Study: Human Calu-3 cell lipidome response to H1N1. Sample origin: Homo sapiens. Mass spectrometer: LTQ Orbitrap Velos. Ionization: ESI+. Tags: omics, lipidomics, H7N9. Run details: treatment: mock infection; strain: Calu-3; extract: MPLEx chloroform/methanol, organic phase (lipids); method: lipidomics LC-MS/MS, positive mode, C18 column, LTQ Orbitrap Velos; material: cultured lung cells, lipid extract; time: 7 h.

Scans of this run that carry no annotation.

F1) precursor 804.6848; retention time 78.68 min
183.9872(100)
185.0804(2)
591.4969(2)
786.5524(3)
787.6494(3)

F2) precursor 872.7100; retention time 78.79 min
184.0157(100)
185.0849(4)
492.5004(4)
549.4427(2)
575.4374(4)
577.3651(5)
590.6065(4)
599.6192(4)
687.7263(6)
812.8691(8)
813.7271(11)
814.6440(3)
815.7412(2)
819.0988(2)
824.5310(3)
840.6121(4)
843.9604(3)
854.7405(13)
855.8202(26)

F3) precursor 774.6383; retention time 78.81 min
184.0148(100)
510.4913(5)
591.4236(2)
600.4185(3)
731.7172(10)
742.4015(2)
756.6117(4)

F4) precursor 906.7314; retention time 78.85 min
184.0136(24)
283.3336(3)
311.2664(3)
429.1796(7)
491.4454(3)
512.6519(3)
580.0744(3)
605.7700(2)
607.8944(3)
622.7308(3)
623.7975(3)
625.8624(7)
626.4938(3)
629.4081(2)
633.7128(3)
638.5939(3)
649.7921(3)
722.7642(3)
723.8705(4)
748.3136(3)
752.7889(2)
764.5864(3)
765.6360(3)
771.0658(4)
794.7250(3)
838.0782(3)
846.7222(14)
847.7153(100)
848.5590(8)
870.9453(4)
872.0653(3)
877.2084(3)
885.0098(3)
888.7151(24)
889.6976(19)
899.2383(2)

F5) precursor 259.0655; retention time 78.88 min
119.0144(9)
121.0720(8)
124.1131(10)
129.1479(6)
145.1249(13)
151.1903(7)
153.1438(7)
155.1699(8)
156.9268(8)
159.0726(13)
165.1071(14)
169.9001(14)
171.1424(12)
175.2047(24)
182.1934(4)
183.2163(7)
185.1363(13)
186.8055(6)
189.0428(10)
191.1247(15)
199.1023(90)
200.1487(7)
201.1963(22)
213.0450(34)
215.0305(34)
217.1782(51)
221.1809(7)
223.1204(8)
224.0405(7)
226.9491(7)
230.2671(21)
231.0923(19)
240.1437(21)
241.1631(100)
242.1970(36)
257.1643(6)

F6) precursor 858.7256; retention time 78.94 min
183.9979(100)
185.0608(26)
186.0200(9)
508.3871(2)
576.2383(4)
673.7418(3)
675.4049(2)
717.6741(8)
770.2561(2)
798.2870(5)
798.9674(7)
800.1498(3)
801.0100(3)
822.4408(4)
823.2505(2)
830.0396(3)
840.7366(11)
841.5695(20)

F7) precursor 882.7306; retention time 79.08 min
184.0022(100)
506.4403(4)
581.6245(2)
599.5524(5)
600.6152(5)
614.4952(2)
616.4836(5)
626.6213(3)
677.9652(3)
699.7253(4)
795.7448(3)
822.6549(10)
823.7734(21)
824.7666(3)
852.6531(4)
864.2416(7)
865.1769(9)
865.8655(3)

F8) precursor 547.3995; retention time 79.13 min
95.0857(2)
133.0861(6)
165.0913(2)
193.0129(14)
247.2121(2)
248.2084(2)
263.0187(7)
264.9867(2)
305.1385(100)
467.2186(3)

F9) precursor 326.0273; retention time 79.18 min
233.2360(2)
265.0110(10)
265.9623(100)
266.9801(33)
307.2305(4)
308.2455(6)
309.2307(4)

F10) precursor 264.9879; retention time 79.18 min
221.9926(7)
222.9766(100)
223.9781(56)
224.9788(20)
247.9719(4)
264.9869(76)

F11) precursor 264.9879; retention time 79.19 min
78.8992(3)
97.1148(3)
109.0946(3)
111.0415(3)
125.1658(4)
135.0901(6)
157.0907(3)
173.0963(3)
177.1869(7)
180.9818(10)
188.0215(2)
191.1111(5)
193.0117(2)
201.1097(2)
204.9780(15)
206.1070(3)
207.1616(22)
209.1257(3)
219.2567(12)
222.0331(4)
223.2770(3)
229.1372(2)
230.1510(3)
235.0708(2)
236.2331(3)
237.2100(10)
247.1885(100)
248.0660(7)

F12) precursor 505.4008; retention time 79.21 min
195.1213(3)
233.1714(3)
251.2607(3)
293.9930(3)
333.1036(3)
343.1522(3)
355.1080(3)
367.2633(3)
375.1721(4)
389.4228(4)
403.2995(4)
411.2912(5)
412.1345(5)
417.3696(6)
428.3051(4)
429.2927(7)
442.2487(4)
445.1514(36)
446.2567(8)
447.2668(14)
448.3957(8)
449.3589(5)
455.5121(3)
459.4694(7)
460.2183(3)
461.3266(7)
462.4519(9)
463.3127(3)
464.1165(4)
469.4364(12)
470.2581(6)
477.2576(3)
478.4735(7)
487.3645(100)
488.3509(31)
489.0639(15)

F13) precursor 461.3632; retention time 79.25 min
141.1248(10)
149.1138(4)
162.0110(4)
163.1398(2)
231.1855(2)
248.1124(3)
253.1539(3)
289.1371(30)
303.2035(15)
307.2449(17)
321.3288(9)
347.1090(2)
349.3994(3)
358.4218(2)
373.3274(4)
374.3770(6)
375.1828(2)
376.1567(3)
377.2452(5)
384.2890(7)
387.3445(7)
391.3185(3)
397.9237(2)
401.1751(20)
403.2459(29)
405.2647(4)
416.1408(3)
417.3552(5)
419.3589(3)
420.1893(2)
425.2464(5)
443.3342(53)
444.2028(21)
452.3623(8)
459.3301(6)
461.3653(100)

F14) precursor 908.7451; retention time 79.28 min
184.0534(47)
283.2404(3)
339.2014(5)
355.1038(4)
429.0591(4)
431.2412(5)
485.2422(3)
537.4619(3)
579.7653(5)
585.8274(4)
592.4659(5)
594.5524(3)
604.6126(3)
607.7966(19)
625.6484(8)
626.6112(8)
635.4780(4)
649.8271(5)
676.4149(3)
720.6399(5)
721.7111(4)
723.4661(4)
725.5358(5)
787.8623(3)
805.1195(4)
823.7788(10)
848.1107(4)
848.9268(17)
849.7996(100)
850.6193(10)
870.3545(5)
880.9646(4)
887.7635(6)
890.5906(12)
891.7341(10)
895.5121(5)

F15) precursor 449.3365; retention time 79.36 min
141.0925(11)
179.0403(6)
193.0010(5)
277.8879(5)
289.2073(7)
290.1683(8)
291.1775(15)
309.2176(11)
335.2783(5)
344.9956(7)
346.9454(8)
348.2962(8)
349.1545(6)
349.8329(7)
361.2206(15)
364.3426(7)
364.9459(8)
375.3302(7)
376.2667(7)
386.3584(5)
389.1208(74)
390.0291(29)
391.1158(63)
392.2080(6)
393.2587(10)
395.2440(5)
405.0481(12)
405.9263(11)
407.2924(13)
408.1014(6)
413.3680(9)
417.1367(6)
431.3383(100)
432.3029(41)
433.2525(6)
440.9173(8)

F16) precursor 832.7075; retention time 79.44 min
183.9672(100)
185.0375(25)
186.0079(6)
281.1498(4)
355.0639(8)
503.2310(2)
561.6165(4)
576.4911(2)
649.8917(2)
691.6949(3)
773.6093(11)
800.2500(3)
814.8245(12)
815.7671(3)
824.1641(3)

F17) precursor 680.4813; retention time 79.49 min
289.1020(12)
348.1881(14)
379.2761(11)
394.3477(16)
425.0631(27)
454.0403(12)
469.5325(12)
471.3848(11)
505.8083(27)
517.4408(15)
535.2746(27)
548.3497(16)
552.0480(29)
557.6217(11)
572.3616(15)
573.5759(17)
584.5421(25)
594.4851(22)
595.1246(18)
596.2962(30)
600.3618(18)
602.1912(16)
603.6182(14)
620.0403(28)
621.0905(20)
622.2283(33)
623.7147(33)
624.4896(57)
631.5368(16)
636.9241(18)
638.6731(25)
647.9945(18)
650.4274(12)
662.5226(100)
663.3922(84)
672.0461(25)

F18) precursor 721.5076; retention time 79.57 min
184.0272(100)
185.0924(3)
436.2737(4)
437.2911(3)
443.5149(3)
465.3089(3)
484.0190(3)
499.2063(3)
533.5005(4)
580.3539(6)
594.0017(5)
594.8483(8)
595.5092(5)
617.0821(3)
623.6895(5)
634.0656(3)
635.3444(3)
636.5594(3)
643.5150(3)
649.1780(3)
658.8799(5)
661.1987(25)
662.9835(7)
676.5012(5)
677.3911(8)
678.4741(7)
679.1790(4)
685.1409(7)
688.0453(5)
689.5211(3)
691.4740(5)
702.9110(18)
703.6042(32)
704.5674(13)
712.0314(4)
712.7300(2)

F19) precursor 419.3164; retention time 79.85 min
127.0395(46)
148.9476(13)
166.9266(4)
221.1730(3)
261.1481(4)
265.2522(3)
275.0619(100)
289.1313(6)
293.1291(44)
297.1706(2)
302.9538(2)
317.2520(4)
358.3949(3)
359.0917(15)
360.1190(3)
361.1710(11)
363.1698(2)
377.1832(4)
378.1748(3)
383.3826(5)
401.2581(35)
402.2550(13)
411.0961(2)
419.3197(60)

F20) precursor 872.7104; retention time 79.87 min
183.9817(100)
464.5651(2)
492.4599(3)
576.6692(2)
577.5934(2)
590.7113(2)
599.5372(6)
603.6616(2)
608.5363(4)
616.5702(2)
634.6861(3)
645.6139(2)
647.5370(3)
687.7277(3)
723.1262(2)
771.1289(2)
785.6171(4)
790.2592(2)
791.1357(3)
812.5182(3)
813.7418(23)
814.8928(4)
829.8929(6)
837.8311(3)
845.0417(2)
853.9513(2)
854.5898(15)
855.8422(38)
857.1531(4)
864.1101(3)

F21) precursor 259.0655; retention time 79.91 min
72.0537(3)
105.1198(3)
111.1113(3)
117.1586(4)
129.0674(2)
137.0240(7)
139.1415(3)
159.1764(7)
162.1877(4)
175.1389(26)
184.1904(3)
185.1536(8)
186.1234(6)
195.1008(3)
197.2397(2)
198.2183(11)
199.1657(16)
199.9735(4)
201.0433(4)
207.2508(4)
213.1726(23)
215.2126(10)
216.9862(46)
218.0220(3)
222.2528(2)
227.1509(28)
231.2547(16)
241.1296(100)
242.2089(30)

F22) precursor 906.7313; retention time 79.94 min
183.9930(25)
283.2785(3)
311.3465(3)
429.1752(3)
592.6879(2)
622.1644(5)
623.6567(3)
625.8931(3)
723.6987(6)
828.5760(3)
846.6919(11)
847.7150(100)
848.5905(4)
888.6936(21)
889.7026(10)

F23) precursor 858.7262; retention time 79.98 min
183.9698(100)
185.0037(20)
186.0909(2)
478.3569(2)
531.4832(2)
573.8865(3)
602.3519(4)
607.3398(2)
673.7478(3)
675.7582(3)
717.6490(3)
798.0836(3)
799.8313(5)
801.2876(4)
840.1071(3)
840.8516(10)
841.6302(15)

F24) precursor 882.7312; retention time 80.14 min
184.0131(100)
185.0668(4)
346.2157(2)
478.3432(5)
486.1173(2)
506.4018(3)
559.0358(3)
599.6341(10)
600.5934(5)
614.4988(4)
616.6499(7)
620.6697(2)
625.9430(2)
626.9293(3)
642.8630(3)
797.2181(4)
797.8182(4)
803.6715(2)
822.8230(13)
823.7592(29)
824.6542(5)
838.9606(4)
850.5532(2)
851.5490(2)
863.9651(6)
864.7932(9)
866.1812(3)

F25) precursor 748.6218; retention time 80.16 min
183.9793(100)
185.0415(7)
364.2324(2)
491.4978(3)
565.7708(3)
598.2911(2)
688.0992(5)
689.3335(2)
690.1245(4)
716.3657(2)
729.9086(7)
730.7396(7)
731.5878(3)
739.1807(2)
748.6178(45)

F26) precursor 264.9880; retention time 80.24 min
207.0030(2)
221.9927(8)
222.9767(100)
223.9783(57)
224.9790(19)
247.9721(4)
264.9871(79)

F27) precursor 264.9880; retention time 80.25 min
58.0810(13)
95.0824(6)
99.0731(19)
121.0818(10)
127.0667(4)
131.0855(5)
137.1491(7)
147.1844(21)
149.1337(32)
151.1582(6)
152.0173(13)
153.1329(19)
163.0555(10)
171.1575(5)
181.1347(64)
187.0744(4)
191.1061(6)
203.2376(31)
204.1451(25)
205.0519(66)
206.1063(26)
207.0804(100)
209.1813(26)
217.2650(12)
218.1485(17)
220.0895(14)
221.1781(21)
223.1755(17)
229.1115(22)
232.0351(19)
237.1130(23)
237.9714(22)
248.2487(34)

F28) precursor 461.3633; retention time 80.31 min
137.1593(8)
141.1851(23)
155.1748(13)
178.9630(9)
279.1934(5)
289.1349(49)
303.2220(46)
307.2711(8)
321.2035(14)
329.3954(5)
343.1183(5)
350.1940(5)
351.1638(5)
352.0737(5)
358.2251(8)
359.1739(6)
364.3708(5)
374.9222(7)
382.1045(6)
385.3828(6)
387.2087(11)
389.0824(7)
400.4654(12)
401.2529(59)
402.3144(14)
403.2690(68)
417.0372(13)
418.2294(5)
419.3536(16)
420.2049(8)
425.4398(13)
442.2332(5)
443.3214(100)
444.2981(66)
452.9696(5)
459.2514(25)

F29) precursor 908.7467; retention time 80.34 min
184.1149(28)
353.3065(4)
357.1026(2)
429.2855(6)
430.1941(2)
492.2104(2)
505.5624(2)
532.6984(3)
563.6503(3)
577.6331(3)
594.6733(2)
600.7007(3)
607.6847(9)
625.6813(4)
635.7628(5)
682.5254(4)
695.4800(2)
703.9620(5)
712.1307(4)
723.5211(3)
725.9033(13)
821.5521(3)
823.5951(3)
829.4889(2)
842.7417(3)
848.9230(19)
849.7377(100)
850.9812(10)
867.3585(7)
872.7288(7)
873.8627(5)
876.8462(5)
881.6078(4)
886.3794(6)
890.4072(14)
891.4446(14)

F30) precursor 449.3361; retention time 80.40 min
162.0793(6)
179.0851(7)
226.2402(5)
261.0481(7)
265.9937(5)
289.1528(13)
290.2064(31)
291.1706(25)
293.3577(6)
307.3038(7)
309.2360(6)
319.2656(10)
331.1938(7)
339.2982(5)
347.1761(9)
352.2978(5)
353.1882(9)
361.2157(12)
375.3810(9)
377.3509(4)
386.3700(6)
389.1328(63)
390.3174(21)
391.1502(58)
392.2134(7)
403.3522(5)
406.4221(12)
407.2781(8)
413.4797(11)
420.2545(6)
421.4370(15)
431.3444(100)
432.2814(41)
433.3712(9)
434.1345(6)
440.6620(8)

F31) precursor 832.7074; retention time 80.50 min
184.0141(100)
184.9746(13)
186.0667(6)
355.1864(5)
619.8749(2)
772.1185(2)
773.6189(6)
774.5353(4)
789.2457(2)
810.3846(2)
813.4823(2)
814.7201(4)
815.6761(5)
824.7035(3)

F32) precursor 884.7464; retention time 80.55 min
183.9572(100)
184.9859(8)
186.0856(2)
478.2572(11)
484.3887(3)
504.4781(7)
505.4702(6)
506.5076(4)
508.5636(3)
561.7921(2)
579.3974(3)
600.6342(4)
601.7465(7)
602.7982(8)
619.8977(3)
627.5276(4)
628.5477(4)
670.4845(3)
698.4042(4)
734.8364(3)
768.5229(2)
799.4460(6)
824.5187(14)
825.7133(16)
826.9908(8)
827.8582(3)
830.8423(3)
846.4501(3)
851.1724(3)
857.5603(3)
863.0674(2)
866.4586(25)
867.4316(13)
869.4335(3)
875.7688(2)
876.3806(2)

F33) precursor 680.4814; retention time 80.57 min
250.1905(9)
293.2036(6)
305.1847(6)
309.3439(9)
310.2714(6)
328.1955(6)
336.2742(10)
397.1102(11)
427.4600(7)
452.4452(6)
466.1962(7)
468.4099(6)
472.2288(6)
483.9755(5)
493.5302(6)
547.6199(6)
567.3744(6)
568.3483(11)
575.5473(5)
592.4804(10)
602.5864(10)
603.4130(6)
605.4337(7)
608.8287(5)
620.4409(25)
622.2839(18)
623.3223(6)
624.4719(41)
631.8961(5)
640.5325(5)
643.5413(5)
648.5580(12)
652.7680(6)
655.9886(9)
662.3276(100)
663.4460(74)

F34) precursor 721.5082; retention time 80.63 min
184.0105(100)
185.0243(15)
197.2285(4)
221.1425(4)
251.0742(3)
381.3712(4)
397.2362(3)
430.3284(3)
437.0626(5)
441.3246(4)
464.4880(3)
466.1114(3)
483.5290(4)
515.5314(3)
525.4158(3)
532.1814(4)
533.4929(7)
551.7698(4)
575.8589(4)
578.5389(3)
579.4086(3)
587.8956(3)
594.7260(4)
595.4397(9)
597.4496(5)
640.7661(3)
661.2926(18)
662.1228(3)
663.1434(8)
665.4999(5)
677.2069(3)
679.0289(7)
685.4274(8)
690.4332(6)
703.1243(29)
703.8831(18)

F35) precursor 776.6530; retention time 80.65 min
184.0195(100)
185.0425(4)
327.2752(3)
534.4325(3)
538.5202(4)
591.5854(9)
635.5928(2)
640.7452(2)
717.0020(8)
718.7676(3)
731.7112(2)
732.6124(2)
733.6749(6)
744.6807(2)
753.1711(3)
754.8101(5)
758.6239(13)
759.6647(7)

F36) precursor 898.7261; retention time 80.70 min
183.9763(100)
263.2437(4)
304.9119(4)
306.0272(7)
307.2034(5)
355.0713(4)
488.2444(6)
490.5837(5)
492.5993(12)
504.4890(5)
520.5295(7)
575.6804(3)
577.7598(5)
599.7131(7)
601.6849(17)
603.6382(4)
616.9056(4)
634.7235(4)
647.6450(4)
713.1013(4)
715.8052(5)
775.5287(6)
777.2026(4)
785.7793(4)
795.5245(5)
797.3478(4)
810.4027(8)
813.6836(7)
817.6294(4)
837.5571(4)
839.4801(42)
840.6423(10)
880.0604(23)
880.8472(13)
881.7061(92)
884.9363(6)

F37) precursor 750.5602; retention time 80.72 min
124.9996(2)
184.0732(100)
185.0768(23)
186.0776(6)
387.2903(4)
398.9949(4)
399.9963(5)
400.9967(11)

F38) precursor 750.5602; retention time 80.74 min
183.9912(100)
184.9993(14)
185.9606(5)
363.1074(3)
364.3076(6)
382.7225(4)
387.3342(4)
390.3866(9)
480.1333(3)
523.5420(5)
537.4281(3)
545.5601(5)
580.3124(7)
618.4885(3)
619.5010(4)
637.1346(4)
652.5394(3)
662.3641(4)
663.8029(4)
665.1847(5)
689.6602(10)
690.4749(11)
691.7607(31)
692.4209(5)
693.0559(3)
705.9127(4)
707.2397(16)
708.5859(3)
711.2943(7)
712.6810(4)
714.5442(4)
718.3998(5)
731.6899(13)
732.5519(37)
733.5520(9)
741.2378(6)

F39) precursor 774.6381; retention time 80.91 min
166.1703(2)
184.0031(100)
184.9797(5)
341.1878(2)
402.1224(2)
590.1306(2)
595.2776(2)
633.5630(4)
646.6010(3)
714.6707(3)
728.7723(3)
731.5658(12)
743.2703(2)
756.5546(9)
757.6473(8)

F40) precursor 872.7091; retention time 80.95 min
183.9910(100)
325.1971(2)
464.4282(6)
492.7235(7)
508.2594(2)
557.3672(2)
573.6602(5)
575.6149(6)
599.6200(3)
601.3950(3)
602.2772(4)
670.6138(2)
687.7257(4)
688.5328(3)
748.8593(3)
813.6625(11)
815.1913(2)
828.5680(3)
850.6923(3)
854.0673(8)
854.8101(19)
855.7112(21)
856.4799(3)
